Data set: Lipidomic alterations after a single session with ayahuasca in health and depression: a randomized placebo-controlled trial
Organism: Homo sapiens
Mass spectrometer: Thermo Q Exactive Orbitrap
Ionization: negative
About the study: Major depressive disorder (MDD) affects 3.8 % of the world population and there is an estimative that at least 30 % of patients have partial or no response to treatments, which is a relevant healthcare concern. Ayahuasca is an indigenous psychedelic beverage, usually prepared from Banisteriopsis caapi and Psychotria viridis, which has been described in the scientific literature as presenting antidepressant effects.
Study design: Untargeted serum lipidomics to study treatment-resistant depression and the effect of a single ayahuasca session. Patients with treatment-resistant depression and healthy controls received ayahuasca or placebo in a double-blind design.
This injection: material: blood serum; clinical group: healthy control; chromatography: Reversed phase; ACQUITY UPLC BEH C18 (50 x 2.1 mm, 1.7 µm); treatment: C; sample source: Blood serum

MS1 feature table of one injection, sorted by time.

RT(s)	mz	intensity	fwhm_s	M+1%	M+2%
13	216.8302	8.8e4	6	-	-
13	195.9057	6.7e4	8	-	-
14	149.0607	6.7e4	32	-	-
14	115.0037	6.1e4	3	-	-
15	225.1133	8.4e4	34	-	-
15	523.8404	8.4e4	10	-	-
15	301.1656	7.1e4	12	-	-
15	249.1495	6.2e4	4	-	-
16	196.9025	1.1e5	16	-	-
16	111.0200	7.0e4	17	-	-
16	329.1606	6.5e4	33	-	-
16	163.0613	6.1e4	5	-	-
16	286.9249	1.4e5	14	-	-
16	232.9365	1.0e5	17	-	-
17	172.9656	1.0e5	6	-	-
18	503.0305	1.2e5	9	-	-
18	343.1760	7.3e4	35	-	-
18	689.7131	6.4e4	5	-	-
19	288.9156	4.0e5	9	-	-
19	492.8485	1.7e5	17	-	-
19	521.8433	1.6e5	18	-	-
19	388.8794	9.7e4	9	-	-
19	375.2024	7.5e4	4	-	-
19	364.9305	7.4e4	9	-	-
19	390.9134	6.5e4	7	-	-
19	510.8097	2.0e5	28	-	-
19	502.8335	1.8e5	18	-	-
19	425.8557	1.5e5	17	-	-
19	598.8208	1.5e5	16	-	-
19	212.8347	1.4e5	22	-	-
19	127.8973	1.1e5	22	-	-
19	275.9712	1.0e5	25	-	-
19	147.9465	8.8e4	12	-	-
19	203.0924	6.8e4	5	-	-
19	250.9352	6.4e4	17	-	-
19	215.1651	6.0e4	9	-	-
20	426.8526	2.8e5	17	26	-
20	406.9361	2.6e5	17	-	-
20	522.8406	2.5e5	18	-	-
20	125.9001	2.1e5	15	-	-
20	494.8278	1.4e5	29	-	-
20	470.8279	1.0e5	23	-	-
20	360.9484	1.0e5	24	-	-
20	312.7312	9.0e4	17	-	-
20	316.8859	8.5e4	17	-	-
20	600.8182	7.8e4	13	-	-
20	414.8217	7.1e4	9	-	-
20	431.9909	7.0e4	15	-	-
20	310.9564	6.4e4	13	-	-
21	349.8751	1.7e5	22	-	-
21	182.0458	6.3e4	4	-	-
22	431.2283	7.9e4	13	-	-
22	375.1657	6.5e4	15	-	-
22	219.0073	6.1e4	10	-	-
23	413.8735	2.0e5	17	-	-
23	568.8281	1.1e5	17	-	-
23	350.8726	1.1e5	15	-	-
23	573.8048	9.2e4	20	-	-
23	407.9359	7.8e4	11	-	-
23	276.9685	7.8e4	29	-	-
24	330.9557	3.8e5	24	-	-
24	358.9515	2.4e5	20	-	-
24	490.8514	2.3e5	20	30	-
24	551.7683	1.2e5	25	-	-
24	610.7896	1.1e5	20	-	-
24	504.8305	1.0e5	17	-	-
24	413.8236	8.8e4	16	-	-
24	259.0822	8.1e4	17	-	-
24	574.8026	7.5e4	11	-	-
24	285.1346	6.9e4	6	-	-
24	116.9345	6.5e4	20	-	-
24	298.9659	8.2e4	20	-	-
24	632.7712	7.8e4	26	-	-
25	297.9171	6.9e4	6	-	-
25	392.8506	6.4e4	11	-	-
25	484.9133	6.1e4	11	-	-
25	139.0231	6.0e4	20	-	-
26	236.9531	2.9e5	22	28	-
26	394.8634	1.5e5	10	-	-
26	490.8014	1.3e5	16	-	-
26	519.2398	1.1e5	12	-	-
26	432.9878	1.1e5	23	-	-
26	378.9405	9.7e4	12	-	-
26	273.0983	7.2e4	12	-	-
26	472.8423	6.5e4	9	-	-
27	628.7464	2.9e5	19	54	43
27	228.0451	2.6e5	24	-	-
27	512.8383	1.5e5	30	-	-
27	471.8826	1.3e5	13	-	-
27	688.7127	1.2e5	23	55	-
27	377.0036	7.1e4	16	-	-
27	710.7493	6.8e4	10	-	-
27	459.2599	6.3e4	9	-	-
27	572.8052	2.0e5	29	-	-
27	382.0295	7.9e4	15	-	-
28	393.9041	3.5e5	17	-	-
28	408.9329	1.2e5	15	-	-
28	255.1238	6.3e4	37	-	-
28	202.0262	6.2e4	5	-	-
29	237.9502	2.4e5	20	-	-
29	547.8627	2.2e5	15	30	-
29	376.9441	1.4e5	16	-	-
29	375.8939	1.9e5	23	-	-
29	470.8849	1.7e5	12	-	-
29	172.9648	9.7e4	9	-	-
29	357.1918	7.3e4	82	-	-
29	185.0276	6.9e4	6	-	-
29	167.0712	6.6e4	10	-	-
30	458.0099	1.1e5	21	-	-
30	296.9198	1.1e5	13	-	-
30	766.6902	9.1e4	18	-	-
30	415.2336	6.8e4	10	-	-
30	147.9464	6.7e4	12	-	-
30	375.1658	6.6e4	20	-	-
30	387.2025	6.5e4	85	-	-
31	452.8728	1.2e5	23	-	-
32	154.0146	7.1e4	44	-	-
32	451.8749	2.3e5	14	-	-
32	190.8945	1.3e5	21	-	-
32	230.9346	1.1e5	14	-	-
32	529.8521	9.2e4	12	-	-
32	310.9565	6.7e4	14	-	-
33	188.8975	1.9e5	15	-	-
33	385.9705	1.8e5	18	-	-
34	278.0006	4.1e5	18	-	-
34	356.9765	1.2e5	13	-	-
35	172.9656	9.6e4	9	-	-
35	225.7959	6.5e4	10	-	-
35	433.9551	1.5e5	18	-	-
35	546.2589	1.3e5	15	-	-
36	218.9633	8.7e4	26	-	-
36	574.8024	7.5e4	12	-	-
36	175.9542	6.2e4	17	-	-
37	307.9931	3.0e5	17	-	-
37	130.9921	2.1e5	11	-	-
37	125.9001	1.5e5	10	-	-
37	229.1080	6.4e4	8	-	-
37	357.9746	6.1e4	13	-	-
38	314.8733	8.3e4	23	-	-
38	396.8763	6.7e4	9	-	-
38	332.8839	1.2e5	24	-	-
38	654.8081	1.0e5	23	51	-
38	556.8567	6.0e4	7	-	-
39	141.0110	1.9e5	7	-	-
39	436.8578	9.6e4	13	-	-
39	172.9499	9.2e4	20	-	-
40	617.7368	1.2e5	5	78	-
40	297.0078	7.5e4	11	-	-
41	209.9690	3.3e5	11	-	-
41	224.0619	1.5e5	6	-	-
41	238.0775	1.2e5	4	-	-
41	452.0722	7.8e4	20	-	-
41	405.2857	7.1e4	25	-	-
41	415.2334	6.4e4	7	-	-
41	331.1761	6.1e4	11	-	-
41	414.8868	2.2e5	10	29	-
41	336.9097	1.5e5	7	-	-
41	148.9701	1.1e5	6	-	-
41	316.9252	9.9e4	23	-	-
41	534.8203	9.2e4	15	-	-
41	259.1551	7.9e4	78	-	-
41	478.9340	7.6e4	4	-	-
41	147.9629	6.5e4	7	-	-
41	314.9820	6.3e4	12	-	-
42	396.9306	2.9e5	9	-	-
42	474.8536	1.5e5	15	-	-
42	376.8914	8.4e4	23	-	-
42	256.9579	8.0e4	14	-	-
42	143.9913	7.8e4	9	-	-
43	336.9641	2.3e5	9	-	-
43	141.0619	1.1e5	8	-	-
43	140.9129	1.8e5	3	-	-
43	430.9908	1.7e5	6	-	-
44	251.9806	1.2e5	9	-	-
44	350.8501	1.0e5	10	-	-
45	188.9863	3.1e5	4	-	-
45	129.0193	2.8e5	6	-	-
45	181.0003	2.5e5	4	-	-
45	156.9157	2.5e5	4	-	-
45	254.8824	2.5e5	3	-	-
45	126.9050	2.0e5	5	-	-
45	260.8732	1.6e5	4	-	-
45	217.1080	1.5e5	7	-	-
45	133.0142	1.5e5	4	-	-
45	257.1033	1.5e5	6	-	-
45	281.9734	1.5e5	7	-	-
45	318.8315	1.4e5	3	-	-
45	201.0768	1.4e5	8	-	-
45	231.0872	1.4e5	4	-	-
45	427.0500	1.3e5	7	-	-
45	171.8318	1.2e5	4	-	-
45	194.9555	1.1e5	4	-	-
45	562.9966	9.6e4	4	-	-
45	217.0717	9.6e4	8	-	-
45	408.7351	9.4e4	3	-	-
45	354.7705	9.3e4	3	-	-
45	159.0297	8.8e4	6	-	-
45	285.2072	7.8e4	10	-	-
45	345.1555	7.8e4	42	-	-
45	303.1449	7.2e4	21	-	-
45	204.9939	7.1e4	5	-	-
45	412.9806	6.1e4	3	-	-
46	236.8563	3.5e5	4	-	-
46	266.8039	3.3e5	3	-	-
46	192.9586	3.3e5	4	-	-
46	152.8836	3.2e5	3	-	-
46	307.0824	3.2e5	3	-	-
46	150.8866	2.9e5	3	-	-
46	132.9543	2.8e5	4	-	-
46	292.8179	2.7e5	4	-	-
46	270.7981	2.6e5	3	-	-
46	167.8367	2.5e5	4	-	-
46	136.8917	2.5e5	3	-	-
46	173.0455	2.4e5	4	-	-
46	165.0053	2.4e5	6	-	-
46	294.8149	2.4e5	3	-	-
46	131.0350	2.3e5	5	-	-
46	255.0875	2.2e5	4	-	-
46	136.8632	2.2e5	5	-	-
46	259.0282	2.2e5	4	-	-
46	189.0404	2.0e5	5	-	-
46	352.7736	1.9e5	3	-	-
46	202.9970	1.9e5	7	-	-
46	425.0532	1.8e5	6	-	-
46	161.0455	1.8e5	5	-	-
46	115.0037	1.8e5	5	-	-
46	140.9865	1.8e5	4	-	-
46	216.9092	1.8e5	4	-	-
46	326.7594	1.7e5	3	-	-
46	243.0872	1.6e5	4	-	-
46	410.7319	1.6e5	3	-	-
46	376.7905	1.4e5	4	-	-
46	468.6904	1.3e5	4	-	-
46	328.7565	1.3e5	3	-	-
46	323.0211	1.2e5	4	-	-
46	437.1449	1.2e5	3	-	-
46	586.6053	1.0e5	3	-	-
46	357.0075	9.8e4	5	-	-
46	141.0030	9.7e4	5	-	-
46	273.0981	9.3e4	4	-	-
46	243.1600	9.3e4	14	-	-
46	372.8863	9.2e4	10	-	-
46	194.9276	9.1e4	3	-	-
46	189.0768	8.8e4	5	-	-
46	177.0404	8.8e4	5	-	-
46	301.1292	7.6e4	49	-	-
46	389.1818	7.0e4	35	-	-
46	256.9194	4.0e5	5	-	-
46	169.8339	2.3e5	4	-	-
46	239.0921	2.3e5	4	-	-
46	178.0509	2.3e5	3	-	-
46	173.0819	1.9e5	7	-	-
46	245.1030	1.8e5	4	-	-
46	258.9037	1.8e5	4	-	-
46	198.9756	1.7e5	5	-	-
46	258.9164	1.6e5	4	-	-
46	203.0926	1.2e5	10	-	-
46	178.8976	1.2e5	4	-	-
46	227.0925	1.1e5	7	-	-
46	229.1080	1.0e5	7	-	-
46	143.0349	1.0e5	4	-	-
46	175.0611	8.7e4	4	-	-
46	229.1445	8.6e4	26	-	-
46	289.1292	8.4e4	7	-	-
46	113.0608	8.1e4	113	-	-
46	183.0159	7.3e4	3	-	-
46	384.7179	7.0e4	3	-	-
46	351.1212	6.7e4	4	-	-
46	315.1811	6.5e4	11	-	-
47	290.9059	3.8e5	6	-	-
47	369.1740	3.1e5	4	-	-
47	444.8635	2.9e5	4	-	-
47	182.0320	2.8e5	4	-	-
47	412.8738	2.6e5	4	-	-
47	336.8933	2.1e5	6	-	-
47	171.0662	2.0e5	4	-	-
47	397.2051	1.8e5	4	-	-
47	290.8835	1.4e5	7	-	-
47	230.9165	1.4e5	7	-	-
47	183.0047	7.9e4	10	-	-
47	253.1444	7.5e4	15	-	-
47	274.8969	7.0e4	7	-	-
48	380.0326	3.3e5	4	-	-
48	330.9558	3.0e5	4	-	-
48	282.9483	2.9e5	5	-	-
48	373.8978	2.3e5	2	-	-
48	315.1449	1.8e5	6	-	-
48	125.9001	1.6e5	12	-	-
48	519.2402	1.6e5	3	-	-
48	181.0506	1.3e5	4	-	-
48	445.2077	1.2e5	4	-	-
48	362.9819	1.0e5	3	-	-
48	312.9197	1.0e5	4	-	-
48	360.9486	7.1e4	5	-	-
49	142.9098	1.5e5	10	-	-
49	267.1238	1.0e5	6	-	-
49	449.0977	9.8e4	34	-	-
49	371.1701	7.2e4	18	-	-
49	193.0868	6.0e4	8	-	-
49	141.0617	2.0e5	5	-	-
49	186.1135	1.9e5	6	-	-
49	159.1025	1.5e5	7	-	-
49	149.0607	1.2e5	7	-	-
49	146.9721	9.5e4	16	-	-
50	117.0557	1.5e5	8	-	-
50	141.0073	1.1e5	20	-	-
50	172.1061	7.7e4	17	-	-
50	463.0122	7.7e4	4	-	-
50	172.0980	6.4e4	5	-	-
51	378.0585	9.3e4	36	-	-
51	116.9345	7.5e4	20	-	-
51	364.9510	7.1e4	19	-	-
51	141.0277	6.0e4	10	-	-
52	141.0531	4.0e5	58	-	-
52	146.0458	2.2e5	6	-	-
52	311.1402	1.4e5	4	-	-
52	469.0290	1.3e5	21	-	-
52	329.1756	9.4e4	4	-	-
52	172.9500	7.3e4	6	-	-
52	309.1709	6.3e4	5	-	-
52	140.9720	2.2e5	15	-	-
52	306.0265	1.8e5	19	-	-
52	146.9609	9.5e4	8	-	-
52	214.8328	7.8e4	16	-	-
52	103.0401	7.1e4	11	-	-
52	447.1341	6.9e4	3	-	-
52	349.2020	6.8e4	6	-	-
52	351.2184	6.4e4	8	-	-
53	269.1313	2.9e5	4	-	-
53	418.9128	2.8e5	32	20	-
53	242.1761	2.5e5	6	-	-
53	358.9454	2.4e5	30	-	-
53	418.9671	1.9e5	33	-	-
53	144.0277	1.9e5	7	-	-
53	376.8912	1.3e5	9	-	-
53	375.1789	1.3e5	4	-	-
53	333.2069	1.2e5	8	-	-
53	236.1054	1.1e5	6	-	-
53	654.8080	1.1e5	33	-	-
53	298.1562	7.1e4	4	-	-
53	163.0764	7.1e4	10	-	-
53	343.1761	6.5e4	21	-	-
54	239.1290	1.7e5	10	-	-
54	297.0078	1.3e5	28	-	-
54	195.1390	9.2e4	4	-	-
54	212.8347	7.1e4	12	-	-
54	398.9274	6.3e4	7	-	-
54	434.8612	4.0e5	64	27	-
54	265.1480	2.7e5	10	-	-
54	151.0260	1.3e5	4	-	-
54	334.9927	8.2e4	47	-	-
54	470.8281	7.2e4	4	-	-
55	274.9717	3.8e5	65	-	-
55	293.8910	3.0e5	12	-	-
55	556.8567	1.4e5	17	-	-
55	316.9243	1.3e5	55	-	-
55	512.8384	9.8e4	31	-	-
55	239.0957	9.4e4	16	-	-
55	313.1652	8.7e4	8	-	-
56	474.8537	2.2e5	56	-	-
56	375.8940	2.0e5	13	-	-
56	262.9897	1.1e5	9	-	-
56	254.9065	1.0e5	90	-	-
56	146.9829	9.8e4	15	-	-
56	374.9487	7.9e4	11	-	-
56	382.9414	6.4e4	13	-	-
56	139.0765	6.1e4	7	-	-
56	331.1915	6.0e4	6	-	-
57	143.0348	2.4e5	5	-	-
57	340.1246	2.3e5	4	-	-
57	400.1459	2.3e5	4	-	-
57	321.0800	1.0e5	4	-	-
57	376.1014	1.0e5	4	-	-
57	279.0389	9.0e4	4	-	-
57	257.1030	8.8e4	18	-	-
57	243.0620	8.0e4	4	-	-
57	119.0350	3.8e5	4	-	-
57	113.0245	3.7e5	5	-	-
57	171.0275	3.0e5	10	-	-
57	101.0244	2.4e5	4	-	-
57	300.0095	8.3e4	13	-	-
57	225.0617	8.1e4	5	-	-
57	257.0518	6.2e4	24	-	-
58	199.0379	2.8e5	4	-	-
58	141.0607	2.3e5	7	-	-
58	131.0350	1.7e5	5	-	-
58	440.9489	1.1e5	19	-	-
58	149.0454	7.9e4	6	-	-
58	208.9848	7.3e4	4	-	-
58	345.1552	6.0e4	9	-	-
59	124.0074	3.6e5	4	-	-
59	381.0091	2.7e5	16	-	-
59	174.0019	2.6e5	10	-	-
59	163.0612	1.5e5	7	-	-
59	169.1234	9.5e4	9	-	-
59	463.0122	9.1e4	13	-	-
59	112.0016	7.1e4	21	-	-
59	284.9906	6.8e4	7	-	-
59	333.1557	6.7e4	13	-	-
59	122.0247	6.2e4	15	-	-
